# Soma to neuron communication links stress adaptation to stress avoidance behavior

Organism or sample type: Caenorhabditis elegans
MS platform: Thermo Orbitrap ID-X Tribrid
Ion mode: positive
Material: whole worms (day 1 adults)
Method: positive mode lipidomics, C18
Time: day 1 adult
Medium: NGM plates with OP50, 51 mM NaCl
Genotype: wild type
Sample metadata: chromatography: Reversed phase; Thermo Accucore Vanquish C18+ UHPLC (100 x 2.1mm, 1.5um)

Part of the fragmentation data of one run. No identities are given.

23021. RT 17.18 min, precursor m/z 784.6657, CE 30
347.6439 27
270.6362 24
250.2529 100
184.0737 91
82.4307 22

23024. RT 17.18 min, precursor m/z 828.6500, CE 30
509.0422 10
326.7399 10
197.0830 14
184.0728 100

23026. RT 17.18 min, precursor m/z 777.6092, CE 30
636.5930 100
635.5893 60
634.5837 23
367.0054 16
257.0751 15
184.0734 39
162.9860 14

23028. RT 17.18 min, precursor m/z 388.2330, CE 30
151.7193 17
88.7065 22
88.1118 100
85.8313 20
79.0094 19

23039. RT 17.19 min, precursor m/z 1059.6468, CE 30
545.5774 47
300.8895 49
263.1282 67
139.9998 41
119.0858 100

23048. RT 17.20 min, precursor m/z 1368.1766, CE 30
603.5674 6
407.3125 7
406.3107 17
392.2959 9
354.3107 12
353.3042 27
340.2936 30
339.2894 100
321.3144 7
308.3331 8
260.1448 5
170.8209 6
149.1323 7

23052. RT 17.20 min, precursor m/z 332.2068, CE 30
282.6913 96
179.5464 89
120.5740 100
88.1114 90
54.2198 91

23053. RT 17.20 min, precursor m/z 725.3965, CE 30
564.0195 5
122.7594 4
113.0596 5
102.1275 100
97.8361 4
89.5973 4

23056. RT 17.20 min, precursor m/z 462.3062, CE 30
364.7937 46
340.7753 45
159.1461 49
120.1298 49
88.1121 100
59.0602 81
54.0719 41

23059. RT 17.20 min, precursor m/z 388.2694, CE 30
375.1088 36
332.8358 32
186.9440 27
183.0415 29
139.8902 25
88.1121 100

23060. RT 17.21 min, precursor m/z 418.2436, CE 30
88.1120 100
69.8216 41
57.0410 34

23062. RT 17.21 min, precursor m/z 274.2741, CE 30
274.2740 100
239.2035 11
239.1280 28
211.1322 18
84.0083 11
75.0625 10

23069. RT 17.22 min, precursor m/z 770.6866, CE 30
423.9469 67
209.7783 70
197.0321 69
184.0740 89
113.0600 100

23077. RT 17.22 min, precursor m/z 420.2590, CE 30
358.3313 85
298.7514 81
252.3124 75
249.8771 86
119.9732 85
94.8806 83
88.1118 89
75.0171 76
59.0603 100
52.9970 83

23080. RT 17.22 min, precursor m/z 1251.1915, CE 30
790.1592 22
608.5951 25
268.2617 25
251.2568 66
250.2534 100
238.2525 30
208.8188 23

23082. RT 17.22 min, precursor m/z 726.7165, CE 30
602.5309 9
499.4839 9
308.3332 11
235.0708 8
127.1392 8
103.0876 10
102.1274 100

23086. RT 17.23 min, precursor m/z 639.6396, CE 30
604.5474 100
549.4655 63
430.0022 64
250.2531 100
236.2375 56
88.1119 82

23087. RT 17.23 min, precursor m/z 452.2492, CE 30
222.8114 58
133.0862 100
89.0594 91
72.0368 58

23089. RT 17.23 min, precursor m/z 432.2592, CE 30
237.0868 30
201.6073 28
100.9043 29
88.1120 100

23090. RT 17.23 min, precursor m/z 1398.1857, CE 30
1078.6195 37
684.1606 36
634.5845 96
633.5826 100
538.6770 38
184.0740 49

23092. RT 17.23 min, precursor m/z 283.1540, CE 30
252.0492 96
110.9366 96
64.6482 99
61.4443 89
56.6902 100

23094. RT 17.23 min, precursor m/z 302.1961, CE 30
205.5832 88
192.7244 78
133.7439 95
123.6970 94
110.0816 90
105.3769 85
73.5948 91
55.0184 100

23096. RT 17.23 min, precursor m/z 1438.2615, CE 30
469.1950 27
462.6579 33
321.3012 28
184.0740 100

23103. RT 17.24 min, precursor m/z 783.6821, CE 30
544.4453 42
508.2536 66
428.6696 45
184.0730 100

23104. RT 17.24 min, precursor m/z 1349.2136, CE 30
1276.5038 100
1272.3195 93
1189.9012 89
1180.8448 92
1031.9424 88
1031.2142 93
834.3246 97
834.1354 92
559.1725 90
431.8133 90
363.3059 91
307.2235 97
177.0930 89
150.9944 92

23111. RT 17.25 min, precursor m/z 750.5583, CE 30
571.4905 5
88.1119 100

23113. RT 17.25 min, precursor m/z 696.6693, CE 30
460.8088 26
239.0793 23
112.0429 21
109.9018 22
106.9756 22
74.0963 100

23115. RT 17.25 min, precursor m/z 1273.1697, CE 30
649.5909 43
648.5768 100
647.5772 95
646.5793 39
413.4765 10

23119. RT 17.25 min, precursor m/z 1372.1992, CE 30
1029.1198 25
798.7080 22
748.6131 100
747.6115 88
724.9357 29
647.5763 40
646.5739 50
438.5189 23

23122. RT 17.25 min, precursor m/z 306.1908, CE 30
304.0331 83
135.3122 100
62.5822 79
62.5085 97
54.8182 90

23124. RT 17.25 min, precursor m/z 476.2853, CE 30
215.0336 33
170.8241 31
88.1121 100
74.0960 48
59.0603 49

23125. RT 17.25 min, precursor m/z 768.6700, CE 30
725.5325 100
696.9254 70
627.8315 70
419.1607 75
250.2526 66
164.0079 62
151.0538 56
144.8671 62
120.9664 72

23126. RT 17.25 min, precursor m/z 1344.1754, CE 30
1192.8362 100
647.4339 77
259.8035 85
195.9615 97

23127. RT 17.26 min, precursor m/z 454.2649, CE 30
445.0747 92
260.0883 100
227.1665 91
147.1960 93
111.2940 95
101.4099 94
74.3842 91
65.1662 84
62.8676 86
60.4651 81

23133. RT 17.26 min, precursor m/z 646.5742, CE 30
646.5741 100
71.8418 6

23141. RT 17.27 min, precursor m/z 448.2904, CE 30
424.1866 13
88.1118 100
78.0222 14
59.0602 17

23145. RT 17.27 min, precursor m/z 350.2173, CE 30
214.4383 100
157.0856 83
82.0904 92
61.5686 92
57.5282 78

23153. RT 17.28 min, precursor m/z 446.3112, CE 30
436.9688 17
278.8571 18
115.8412 20
102.1285 37
88.1118 100

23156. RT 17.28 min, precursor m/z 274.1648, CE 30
203.1255 98
151.3776 84
96.2467 84
85.7312 78
83.5633 94
83.2674 77
66.8326 100
53.5864 88

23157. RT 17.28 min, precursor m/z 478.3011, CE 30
88.1119 100
59.0603 6

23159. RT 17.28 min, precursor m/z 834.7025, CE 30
186.0788 9
185.0765 16
184.0732 100
184.0523 4

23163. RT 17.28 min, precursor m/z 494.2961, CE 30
185.7470 93
137.2913 99
87.0822 100
68.9108 87

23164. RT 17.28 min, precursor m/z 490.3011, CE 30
119.0012 32
113.8590 32
109.6348 34
88.1120 100

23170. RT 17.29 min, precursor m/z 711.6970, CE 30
173.0794 25
113.0596 81
101.0361 12
88.1118 100

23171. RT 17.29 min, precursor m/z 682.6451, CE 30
540.0372 72
249.4279 67
189.4116 70
102.4439 70
88.1118 100
78.2290 83

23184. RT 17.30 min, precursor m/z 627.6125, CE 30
335.0021 74
251.2567 96
250.2545 87
202.7810 76
196.8515 70
169.8502 71
146.9131 71
133.0860 100

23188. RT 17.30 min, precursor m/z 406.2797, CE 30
332.8871 47
257.9334 44
213.0999 47
171.9345 48
102.1271 53
99.0436 53
88.1116 100

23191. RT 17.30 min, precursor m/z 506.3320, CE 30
460.2050 27
99.0433 31
88.1119 100
59.0603 40

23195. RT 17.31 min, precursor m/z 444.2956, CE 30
338.0245 39
114.8626 31
88.1120 100
59.0605 44

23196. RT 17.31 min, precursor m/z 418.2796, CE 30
407.0800 30
386.9131 32
148.8555 26
102.1277 35
88.1121 100
59.0605 34
50.9579 32

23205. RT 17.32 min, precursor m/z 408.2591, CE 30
195.1221 81
156.3143 78
153.7980 76
121.6401 87
63.5208 100
63.4285 77

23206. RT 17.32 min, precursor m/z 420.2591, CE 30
186.7940 91
98.0884 92
60.0809 85
57.0042 100

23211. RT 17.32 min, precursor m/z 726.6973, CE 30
575.8803 92
409.3791 87
394.3993 88
250.9096 100
91.8873 87

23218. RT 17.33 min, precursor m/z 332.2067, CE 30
324.1898 65
297.4050 64
228.4221 65
201.3535 66
198.1609 66
112.6796 64
111.3135 61
88.1118 100

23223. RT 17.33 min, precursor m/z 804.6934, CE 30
186.0779 13
185.0763 19
184.0731 100

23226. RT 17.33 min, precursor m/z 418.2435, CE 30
346.2982 38
198.1619 37
189.9943 36
119.1338 39
88.1120 100
87.0441 46

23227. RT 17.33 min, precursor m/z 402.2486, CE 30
315.2892 32
268.7424 31
233.1087 30
195.2211 29
102.1277 43
88.1121 100

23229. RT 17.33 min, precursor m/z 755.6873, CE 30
617.2853 80
476.1842 100
408.6934 79
80.8774 78

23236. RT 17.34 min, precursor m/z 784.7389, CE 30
184.0731 11
88.1119 100

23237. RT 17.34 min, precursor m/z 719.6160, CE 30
719.6152 100
659.5962 4
261.8741 1
116.0142 1
79.9576 6

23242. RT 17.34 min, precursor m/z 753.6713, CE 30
368.5267 61
243.9125 64
185.8556 74
184.0741 100
106.3448 60
105.7784 64
88.1690 65

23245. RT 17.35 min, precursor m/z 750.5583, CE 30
88.1119 100

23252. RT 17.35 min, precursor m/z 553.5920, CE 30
490.9581 83
277.4866 80
233.6370 87
88.1121 96
59.0603 100

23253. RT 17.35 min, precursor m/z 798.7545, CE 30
636.6215 6
620.6246 11
619.6239 5
618.6105 25
617.6043 10
606.6095 6
269.2677 5
268.2639 6
252.2599 22
251.2560 83
250.2527 100
239.2557 15
238.2527 16
102.1272 16

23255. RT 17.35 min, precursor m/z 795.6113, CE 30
795.6099 40
735.5891 5
634.6136 4
618.6196 9
616.6018 19
604.6068 4
268.2635 8
250.2528 100
238.2527 16

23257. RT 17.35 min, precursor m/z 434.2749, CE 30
156.9173 39
121.9514 36
88.1121 100
74.0963 36
67.0568 37
59.0603 72

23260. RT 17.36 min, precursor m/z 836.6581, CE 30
836.6571 100
185.0762 1
184.0725 3
93.0739 1
92.9626 6

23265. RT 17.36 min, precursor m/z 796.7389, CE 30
634.6127 4
618.6183 8
616.6022 19
604.6027 4
268.2633 8
251.2570 6
250.2527 100
238.2527 17

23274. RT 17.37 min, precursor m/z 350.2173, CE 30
253.5635 87
192.4890 100
132.4181 85
58.9723 81
52.9923 92

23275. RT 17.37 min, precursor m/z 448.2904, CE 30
168.2182 19
91.8997 16
88.1118 100
59.0604 21

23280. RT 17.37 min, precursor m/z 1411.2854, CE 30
470.3069 58
352.3713 75
279.3969 70
184.0736 100

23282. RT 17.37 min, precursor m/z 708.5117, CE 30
663.4534 21
608.3962 11
607.3923 75
575.1677 11
551.3260 100
495.2651 94
439.2012 13
221.0136 10

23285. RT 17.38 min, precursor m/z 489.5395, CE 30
111.1168 80
97.1013 100
88.1120 80
83.0853 59
71.0858 58
69.0698 81
59.0602 95
57.0700 53

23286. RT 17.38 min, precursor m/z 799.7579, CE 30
685.9728 6
659.5938 33
621.6305 7
620.6154 9
619.6152 26
268.2655 7
253.2652 9
252.2601 39
251.2560 100
250.2531 80
239.2572 17
238.2539 15
184.0730 40
102.1277 10

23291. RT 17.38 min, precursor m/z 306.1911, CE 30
228.1947 99
133.1020 100
112.0540 97
97.0657 93

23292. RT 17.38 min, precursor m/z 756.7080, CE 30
330.0846 81
265.2365 75
184.0734 100
87.5512 71
86.5097 84

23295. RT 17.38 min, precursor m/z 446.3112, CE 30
275.7257 29
233.8361 33
102.1276 46
88.1122 100
70.9045 28
59.0604 39
59.0201 26

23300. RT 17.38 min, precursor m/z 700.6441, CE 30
665.7964 69
568.3516 64
216.7670 58
127.9137 68
113.0590 100

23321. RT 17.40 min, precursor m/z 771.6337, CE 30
482.1182 14
406.3089 22
366.3089 100
365.3027 83
198.2352 14
184.0732 26
93.0702 14

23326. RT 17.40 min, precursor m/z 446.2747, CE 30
409.0962 31
396.3920 29
259.3205 28
102.1278 36
88.1122 100

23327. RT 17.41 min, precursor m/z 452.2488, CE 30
277.3250 60
275.2601 51
239.1498 76
133.0854 100
88.1127 65

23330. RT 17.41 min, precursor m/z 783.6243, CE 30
621.4327 27
494.7010 24
196.2260 30
184.0739 100
88.1119 68

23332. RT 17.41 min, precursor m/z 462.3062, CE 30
406.8535 28
378.9793 32
358.2699 32
111.1169 37
97.1010 50
88.1121 100
83.0859 34
71.0855 40
57.0699 50

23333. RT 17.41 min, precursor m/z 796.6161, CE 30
634.6124 4
618.6184 7
616.6026 19
268.2632 8
250.2529 100
238.2528 18

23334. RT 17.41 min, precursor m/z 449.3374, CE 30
248.5362 13
88.1123 27
70.7994 12
59.0602 100
53.5421 12

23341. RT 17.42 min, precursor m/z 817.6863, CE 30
619.6183 6
618.6136 4
292.1293 5
269.2691 4
252.2605 11
251.2561 27
250.2530 22
239.2572 6
238.2560 5
184.0731 100
95.0851 5

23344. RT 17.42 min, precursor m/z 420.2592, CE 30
307.8179 83
88.1117 100
59.0602 100

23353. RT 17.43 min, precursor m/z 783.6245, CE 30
491.7169 10
184.0734 36
108.0283 10
88.1119 100

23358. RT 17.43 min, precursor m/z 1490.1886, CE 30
605.5883 100
353.3054 65
297.2383 13
230.9789 16
184.0741 16
169.2142 13

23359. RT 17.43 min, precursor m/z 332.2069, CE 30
169.0869 100
112.5175 47
106.6997 48
97.1254 47
88.1121 67
66.6268 53

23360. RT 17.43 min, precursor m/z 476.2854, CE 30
288.4242 98
122.4349 84
88.1119 100
83.3974 89
77.5761 84
68.4271 90
61.9896 83
59.0604 86
